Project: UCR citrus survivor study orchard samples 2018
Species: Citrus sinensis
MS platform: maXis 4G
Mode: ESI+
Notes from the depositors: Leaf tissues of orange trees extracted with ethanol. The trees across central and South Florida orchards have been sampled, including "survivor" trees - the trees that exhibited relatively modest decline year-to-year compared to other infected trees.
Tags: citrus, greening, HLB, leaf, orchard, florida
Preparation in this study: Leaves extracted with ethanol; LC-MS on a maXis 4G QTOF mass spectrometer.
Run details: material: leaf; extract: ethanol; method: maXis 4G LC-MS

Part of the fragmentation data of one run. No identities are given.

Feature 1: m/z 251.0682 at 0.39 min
strong (>30%): 186.023 251.070
medium (5-30%): 97.026 101.025 115.035 140.015 158.026 174.992 187.047 195.063 197.047 204.035 204.061 241.060

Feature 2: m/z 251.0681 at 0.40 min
strong (>30%): 251.067
medium (5-30%): 85.027 97.030 113.022 136.064 140.017 150.014 186.023 187.021 195.059 204.035 207.132 229.084 232.028

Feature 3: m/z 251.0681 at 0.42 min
strong (>30%): 251.067
medium (5-30%): 83.044 97.029 105.034 112.023 186.022 203.050 204.037 229.086 230.054 240.032
weak (<5%): 120.081 145.043 191.071

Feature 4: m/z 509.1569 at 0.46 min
strong (>30%): 251.069 281.080
medium (5-30%): 136.062 177.056 252.072 268.104 269.077 282.084 289.090 299.089
weak (<5%): 145.028 229.090 259.094 261.102

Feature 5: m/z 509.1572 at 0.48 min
strong (>30%): 251.068 281.079
medium (5-30%): 136.061 177.054 252.074 268.104 269.078 282.080 289.091 299.089
weak (<5%): 132.103

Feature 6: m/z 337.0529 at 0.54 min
strong (>30%): 337.056
medium (5-30%): 105.037 116.069 147.044 160.074 176.077 176.128 177.049 208.098 229.089 237.029 291.063 319.039 335.131

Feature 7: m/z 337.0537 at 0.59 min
strong (>30%): 337.052
medium (5-30%): 81.071 150.096 181.075 203.179 229.082 259.098 291.064 293.059 309.091 319.042 335.078 335.125 335.165

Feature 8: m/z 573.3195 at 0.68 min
strong (>30%): 243.175 327.158 345.240 349.141
medium (5-30%): 81.031 125.057 166.086 205.100 259.043 259.101 289.094 328.164 337.055 346.243

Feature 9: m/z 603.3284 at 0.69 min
strong (>30%): 243.173 259.097 287.108 289.091 327.159 328.161 345.241 346.248 349.140
medium (5-30%): 83.048 125.058 243.051 271.094 281.077

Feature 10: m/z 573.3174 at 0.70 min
strong (>30%): 327.159 345.243 349.139
medium (5-30%): 81.031 125.058 166.085 205.100 239.070 243.174 259.100 297.113 328.164 337.055 346.245

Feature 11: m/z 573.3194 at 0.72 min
strong (>30%): 243.171 327.162 345.240 349.143
medium (5-30%): 81.030 125.060 183.099 205.099 229.087 259.095 261.058 328.162 337.053 346.245

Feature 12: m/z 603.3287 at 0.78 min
strong (>30%): 243.174 289.091 327.161 345.240 349.139
medium (5-30%): 205.094 229.085 259.094 281.075 286.050 287.110 328.167 337.049 346.246

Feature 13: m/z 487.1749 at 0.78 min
strong (>30%): 259.097
medium (5-30%): 120.081 166.087 229.049 229.086 260.098
weak (<5%): 189.055 261.056

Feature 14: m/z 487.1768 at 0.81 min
strong (>30%): 259.097
medium (5-30%): 227.070 229.050 229.085 260.099 261.057

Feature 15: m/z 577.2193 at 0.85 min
strong (>30%): 349.142
medium (5-30%): 81.032 188.070 243.178 259.091 261.058 317.129 337.053 345.243 346.242 350.143
weak (<5%): 177.053 329.177 351.142

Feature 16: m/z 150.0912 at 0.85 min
strong (>30%): 150.093
medium (5-30%): 106.056 110.008 114.989 125.960 131.992 132.008 135.031 143.026
weak (<5%): 80.992 88.005 108.021 122.058 134.036

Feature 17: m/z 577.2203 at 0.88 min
strong (>30%): 349.142 350.143
medium (5-30%): 177.059 243.174 261.063 262.062 337.052 345.244 346.245
weak (<5%): 99.044 188.070 233.026 252.115

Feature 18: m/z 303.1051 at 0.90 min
strong (>30%): 303.102
medium (5-30%): 106.040 140.075 162.019 163.070 211.083 229.085 243.106 259.102 281.080 285.036 290.079 297.054 301.129

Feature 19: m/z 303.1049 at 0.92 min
strong (>30%): 259.097 281.071 301.127 303.104
medium (5-30%): 86.099 105.034 107.087 124.075 128.015 157.091 237.095 285.054 290.079 293.085

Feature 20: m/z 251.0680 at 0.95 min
strong (>30%): 251.069
weak (<5%): 97.030 101.022 105.020 105.034 111.010 123.062 136.061 137.061 175.061 181.047 212.084 218.065 234.120

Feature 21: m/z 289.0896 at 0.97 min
strong (>30%): 229.086 289.089
medium (5-30%): 127.036 230.086 243.050 244.051 251.068 259.097 266.070 271.082 275.078
weak (<5%): 156.068 248.992 276.071

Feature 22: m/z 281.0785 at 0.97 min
strong (>30%): 281.080
medium (5-30%): 105.031 105.093 129.017 148.048 157.046 173.045 181.052 203.056 231.088 247.083 249.099 259.091 265.081

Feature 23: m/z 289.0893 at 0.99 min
strong (>30%): 229.086 243.048 251.070 289.089
medium (5-30%): 156.066 175.042 213.058 230.091 248.993 257.066 259.092 266.066 275.073 276.075

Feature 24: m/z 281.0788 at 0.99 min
strong (>30%): 281.081
medium (5-30%): 130.055 173.041 173.066 193.043 203.053 229.088 245.077 247.076 255.042 258.085 267.080 268.081 270.056

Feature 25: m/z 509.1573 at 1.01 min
strong (>30%): 251.069 281.078
medium (5-30%): 229.087 282.088 299.089
weak (<5%): 269.081

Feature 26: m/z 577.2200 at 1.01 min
strong (>30%): 349.139
medium (5-30%): 105.033 125.057 146.060 177.055 188.068 205.097 229.086 243.168 244.182 261.059 337.055 346.249 350.142

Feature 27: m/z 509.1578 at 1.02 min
strong (>30%): 251.068 281.079
medium (5-30%): 252.069 269.078 282.082 299.089

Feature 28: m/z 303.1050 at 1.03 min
strong (>30%): 259.099 301.126 303.105
medium (5-30%): 105.033 177.056 183.080 222.039 229.079 273.065 281.306 282.096 285.108 287.090 290.078

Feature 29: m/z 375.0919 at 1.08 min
strong (>30%): 127.039
medium (5-30%): 147.039 163.039 289.052 373.110 375.087
weak (<5%): 105.032 145.050 151.042 373.183

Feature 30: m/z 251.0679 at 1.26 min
strong (>30%): 251.066
medium (5-30%): 85.029 113.027 115.052 136.072 137.057 139.086 144.103 163.040 163.924 176.066 191.079 197.114 249.121

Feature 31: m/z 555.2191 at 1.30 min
strong (>30%): 188.070 205.098 289.090
medium (5-30%): 145.050 146.060 177.055 189.075 206.102 229.082 243.046 287.076 288.078 290.090 327.161

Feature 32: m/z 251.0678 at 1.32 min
strong (>30%): 251.066
medium (5-30%): 109.027 115.052 124.076 130.064 137.065 144.088 145.028 146.054 147.046 186.058 187.093 191.033 204.064

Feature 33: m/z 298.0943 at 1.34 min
strong (>30%): 105.033 136.061
medium (5-30%): 106.037 137.064 298.096
weak (<5%): 77.039

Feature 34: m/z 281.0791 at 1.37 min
strong (>30%): 105.035 193.046 281.079
medium (5-30%): 85.026 115.058 120.077 123.046 150.014 173.047 231.087 235.148 242.163 262.035 279.144

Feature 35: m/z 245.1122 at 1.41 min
strong (>30%): 83.048 131.049 189.054
medium (5-30%): 134.082 156.081 175.038 177.054 184.083 187.042 188.071 190.061 203.050 229.088 243.100

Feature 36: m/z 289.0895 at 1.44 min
strong (>30%): 289.089
medium (5-30%): 158.995 197.043 200.071 202.087 203.091 229.088 229.133 230.093 230.118 236.094 251.070 270.046 271.077

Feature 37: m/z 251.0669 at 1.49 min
strong (>30%): 83.011 105.033 249.127 251.065
medium (5-30%): 81.034 81.072 107.050 117.036 165.054 178.055 179.063 204.075 233.125 249.164

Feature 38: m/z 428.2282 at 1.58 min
strong (>30%): 128.071 188.092 428.230
medium (5-30%): 83.050 127.040 142.085 150.078 171.102 183.099 189.095 275.105 410.218 426.187
weak (<5%): 426.140

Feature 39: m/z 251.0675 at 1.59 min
strong (>30%): 251.070
medium (5-30%): 85.028 104.036 107.050 127.038 134.049 145.100 153.090 177.055 178.057 192.062 229.067 232.150 233.079

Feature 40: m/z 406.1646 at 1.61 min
strong (>30%): 177.055 259.111 406.166
medium (5-30%): 130.048 144.013 145.028 156.086 156.095 162.022 174.095 179.047 233.026 260.115 277.123

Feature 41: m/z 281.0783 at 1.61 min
strong (>30%): 105.031 281.076
medium (5-30%): 107.085 120.050 130.078 159.036 165.113 177.055 178.055 199.089 234.059 234.153 238.125 264.167

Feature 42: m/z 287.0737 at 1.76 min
strong (>30%): 287.075
medium (5-30%): 140.068 229.085
weak (<5%): 85.026 98.061 99.043 145.102 186.112 221.092 227.066 228.142 259.109 268.126 271.105

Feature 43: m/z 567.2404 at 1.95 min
strong (>30%): 259.119 481.203 567.241
medium (5-30%): 207.065 230.092 260.122 284.115 302.124 421.172 439.184 482.203
weak (<5%): 242.090 379.162 463.191

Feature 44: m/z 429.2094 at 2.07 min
strong (>30%): 427.196 429.210
medium (5-30%): 186.087 271.179 287.112 299.172
weak (<5%): 86.097 121.100 127.040 143.119 165.090 245.180 247.130 409.176

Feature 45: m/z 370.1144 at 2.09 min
strong (>30%): 144.102 207.065 209.156 248.091 368.241
medium (5-30%): 84.082 119.050 139.111 147.042 152.069 175.039 177.054 351.114 353.101

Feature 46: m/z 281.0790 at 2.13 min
strong (>30%): 281.082
medium (5-30%): 89.106 100.989 110.974 121.028 121.103 145.096 161.131 177.056 187.072 199.066 223.053 239.105 275.052

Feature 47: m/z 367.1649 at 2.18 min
strong (>30%): 207.070 336.125 367.167
medium (5-30%): 119.050 137.058 147.044 175.040 188.072 200.070 212.073 277.056 293.080 324.120 337.124

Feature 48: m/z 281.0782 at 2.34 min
strong (>30%): 120.044 281.081
medium (5-30%): 83.047 107.051 140.988 196.035 197.134 202.108 235.122 263.100 266.182 268.093 269.069 273.041

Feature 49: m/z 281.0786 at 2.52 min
strong (>30%): 281.081
medium (5-30%): 107.086 111.114 112.119 126.991 131.085 144.083 197.044 200.139 203.857 205.136 207.061 250.069 272.093

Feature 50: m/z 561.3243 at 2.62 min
strong (>30%): 177.055 559.310 561.326
medium (5-30%): 145.027 207.065 283.059 313.072 337.072 415.104 433.114 559.253
weak (<5%): 127.038 381.260 397.104

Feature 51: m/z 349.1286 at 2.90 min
strong (>30%): 245.116 349.129
medium (5-30%): 164.074 182.085 207.063 246.119 347.083
weak (<5%): 126.998 136.074 165.072 219.124 332.050 347.109 347.252

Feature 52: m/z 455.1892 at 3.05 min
strong (>30%): 369.154 455.192
medium (5-30%): 191.144 209.155 229.084 370.158
weak (<5%): 107.085 121.101 137.095 173.134 309.135 351.137 371.163

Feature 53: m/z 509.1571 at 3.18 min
strong (>30%): 177.053 207.065 251.069 281.079
medium (5-30%): 123.118 145.028 147.044 165.089 176.072 269.076 282.088 299.091 337.052 348.108

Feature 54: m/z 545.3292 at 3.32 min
strong (>30%): 301.071 543.315 545.330
medium (5-30%): 235.170 258.052 286.046 287.051 302.076 363.250 365.263 543.242

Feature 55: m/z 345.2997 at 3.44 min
strong (>30%): 284.068 312.064 330.073
medium (5-30%): 109.101 149.136 153.124 185.055 243.174 259.098 286.043 313.068 329.069 331.080 343.154

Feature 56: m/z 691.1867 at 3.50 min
strong (>30%): 207.065
medium (5-30%): 119.048 147.044 165.091 175.039 176.043 177.054 208.069

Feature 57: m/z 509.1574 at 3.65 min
strong (>30%): 251.068 281.079
medium (5-30%): 177.055 215.185 282.084 283.082 285.095 286.101 299.091 300.091 507.223
weak (<5%): 252.072 281.029 341.092

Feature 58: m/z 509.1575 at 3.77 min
strong (>30%): 251.069 281.080 282.082
medium (5-30%): 149.056 149.094 165.090 231.056 251.120 252.077 259.096 260.132 269.079 299.094 507.235

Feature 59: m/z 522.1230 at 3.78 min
strong (>30%): 274.071 522.123
medium (5-30%): 88.075 123.117 231.053 275.076 358.296 520.350
weak (<5%): 85.068 99.080 144.082 259.051 265.087 281.085

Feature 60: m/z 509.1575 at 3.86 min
strong (>30%): 251.069 281.078 507.225
medium (5-30%): 121.098 165.092 178.052 179.054 207.063 252.073 269.079 282.082 289.050 299.088 383.681

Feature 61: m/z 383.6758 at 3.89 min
strong (>30%): 383.676
medium (5-30%): 368.670 374.668
weak (<5%): 298.128 312.145 313.140 360.671 361.166 361.681 362.179 369.173 369.674 370.178 375.173

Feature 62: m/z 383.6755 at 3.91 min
strong (>30%): 383.676
medium (5-30%): 368.671 374.670 375.169
weak (<5%): 130.064 257.082 279.144 304.129 313.144 360.678 361.174 361.676 369.677 376.678

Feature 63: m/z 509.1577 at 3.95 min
strong (>30%): 165.090 251.068 281.079
medium (5-30%): 85.027 123.115 137.133 166.093 252.073 282.082 293.280 299.091 312.301 489.319 507.221

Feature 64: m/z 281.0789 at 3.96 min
strong (>30%): 281.080
medium (5-30%): 84.960 107.085 149.116 161.036 169.105 177.165 179.071 193.022 211.144 222.115 228.158 262.099 269.036

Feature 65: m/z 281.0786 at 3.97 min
strong (>30%): 281.081
medium (5-30%): 98.975 123.080 131.052 145.099 153.061 159.116 167.046 187.151 189.169 190.080 210.098 221.065 244.151

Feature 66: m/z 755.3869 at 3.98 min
strong (>30%): 165.090
medium (5-30%): 123.116 166.095 177.058 187.111 337.242 345.059 489.324 490.318 507.326 751.372 752.378 753.354
weak (<5%): 307.261

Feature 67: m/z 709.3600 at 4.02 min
strong (>30%): 381.094
medium (5-30%): 159.090 177.053 207.067 284.137 365.232 366.068 382.100 665.373 666.374 685.347 709.362
weak (<5%): 215.103 229.084

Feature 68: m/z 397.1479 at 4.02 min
strong (>30%): 397.146
medium (5-30%): 87.041 99.044 133.100 160.122 202.171 207.060 252.122 253.136 318.273 343.201 376.150 387.097 388.344

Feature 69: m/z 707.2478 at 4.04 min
strong (>30%): 381.095
medium (5-30%): 207.063 366.071 382.097
weak (<5%): 367.074 383.104

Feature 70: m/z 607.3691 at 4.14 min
strong (>30%): 305.248 349.141 381.095
medium (5-30%): 95.085 109.100 123.119 137.133 303.233 321.244 350.149 382.098 431.281 449.294 467.302

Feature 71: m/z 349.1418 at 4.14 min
strong (>30%): 349.143
medium (5-30%): 140.079 159.112 169.014 177.057 179.040 235.079 273.037 289.036 301.038 305.140 332.040 347.071
weak (<5%): 347.116

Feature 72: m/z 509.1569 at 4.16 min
strong (>30%): 281.078
medium (5-30%): 91.053 127.038 145.101 251.070 259.099 269.078 273.253 282.081 291.267 299.088 301.075 507.157 507.219

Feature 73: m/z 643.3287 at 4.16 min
strong (>30%): 377.264 643.329
medium (5-30%): 135.115 163.147 274.072 289.051 378.271 381.089 382.097 395.279 557.332 599.342 600.340 641.324

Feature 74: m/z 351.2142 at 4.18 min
strong (>30%): 351.216
medium (5-30%): 349.141
weak (<5%): 124.086 127.036 137.020 177.051 184.045 272.111 303.116 308.106 323.118 331.122 332.087 348.766

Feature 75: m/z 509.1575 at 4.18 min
strong (>30%): 251.067 251.126 281.079
medium (5-30%): 252.068 252.132 269.084 282.083 299.092 507.175 507.223
weak (<5%): 309.277

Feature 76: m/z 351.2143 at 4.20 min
strong (>30%): 349.140 351.216
medium (5-30%): 93.069 119.078 131.086 183.179 229.074 235.108 241.108 282.916 331.225 334.063 349.085 349.259

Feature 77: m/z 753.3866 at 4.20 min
strong (>30%): 381.094 709.396 753.391
medium (5-30%): 139.071 505.339 533.323 649.378 650.379 667.381 668.386 669.397 710.397 751.351
weak (<5%): 449.327

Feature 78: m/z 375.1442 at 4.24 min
strong (>30%): 211.061 375.146
medium (5-30%): 150.031 178.024 191.071 196.037
weak (<5%): 151.039 161.059 177.052 181.011 192.073 197.039 212.064 345.058

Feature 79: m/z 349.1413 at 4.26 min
strong (>30%): 349.142
medium (5-30%): 224.092 258.127 267.124 301.170 317.054 332.054 332.158 347.075
weak (<5%): 145.099 147.118 232.080 317.137 347.110

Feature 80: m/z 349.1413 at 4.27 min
strong (>30%): 349.142
medium (5-30%): 333.083 334.086 347.072
weak (<5%): 85.067 179.035 187.109 228.134 233.079 246.099 276.053 277.181 318.060 332.046

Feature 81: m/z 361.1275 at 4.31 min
strong (>30%): 211.062 361.125
medium (5-30%): 151.041 167.031 177.054 183.030 196.033 212.061 285.077 301.069 326.085 329.067 331.044 359.111

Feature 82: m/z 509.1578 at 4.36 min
strong (>30%): 281.079
medium (5-30%): 145.050 251.068 269.078 282.079 289.055 299.092 465.262 489.223 507.223
weak (<5%): 127.037 229.081 252.077 390.167

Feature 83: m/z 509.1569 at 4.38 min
strong (>30%): 251.067 281.078
medium (5-30%): 252.068 269.079 282.080 299.088 507.225
weak (<5%): 99.044 213.126 229.086 280.127

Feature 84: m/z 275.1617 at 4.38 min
strong (>30%): 275.163
medium (5-30%): 110.019 137.058 141.072 149.142 204.045 208.019 210.944 211.025 226.029 232.056 234.041 235.036 237.033

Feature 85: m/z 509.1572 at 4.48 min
strong (>30%): 251.068 281.077
medium (5-30%): 81.070 123.077 197.136 252.068 269.082 282.083 282.150 294.136 299.091 399.067 507.209
weak (<5%): 163.112

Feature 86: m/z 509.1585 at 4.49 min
strong (>30%): 251.067 281.081
medium (5-30%): 161.136 165.092 207.063 261.098 282.084 282.152 283.158 299.086 507.217
weak (<5%): 152.106 300.097 491.162

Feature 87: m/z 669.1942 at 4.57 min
strong (>30%): 411.105 412.107
medium (5-30%): 177.055 301.066 381.058 396.082 397.083 413.109
weak (<5%): 145.027 165.090 345.237 382.065

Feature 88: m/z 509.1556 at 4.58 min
strong (>30%): 251.068 281.080
medium (5-30%): 127.038 251.031 251.123 252.074 269.074 274.076 282.081 299.086 300.093 467.261 491.220 507.211

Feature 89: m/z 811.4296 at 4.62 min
strong (>30%): 725.427 767.442 811.431
medium (5-30%): 545.368 563.380 591.375 605.387 707.412 708.423 726.435 768.441 770.437 809.395
weak (<5%): 769.440

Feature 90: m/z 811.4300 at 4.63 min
strong (>30%): 767.442 811.432
medium (5-30%): 563.378 591.369 707.423 725.435 768.445 769.445
weak (<5%): 545.369 564.375 592.376 605.383 726.434 809.337

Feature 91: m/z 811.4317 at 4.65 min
strong (>30%): 767.436 811.431
medium (5-30%): 563.380 564.376 591.374 707.424 708.418 725.439 726.435 768.449 769.447
weak (<5%): 117.091 592.370 807.471
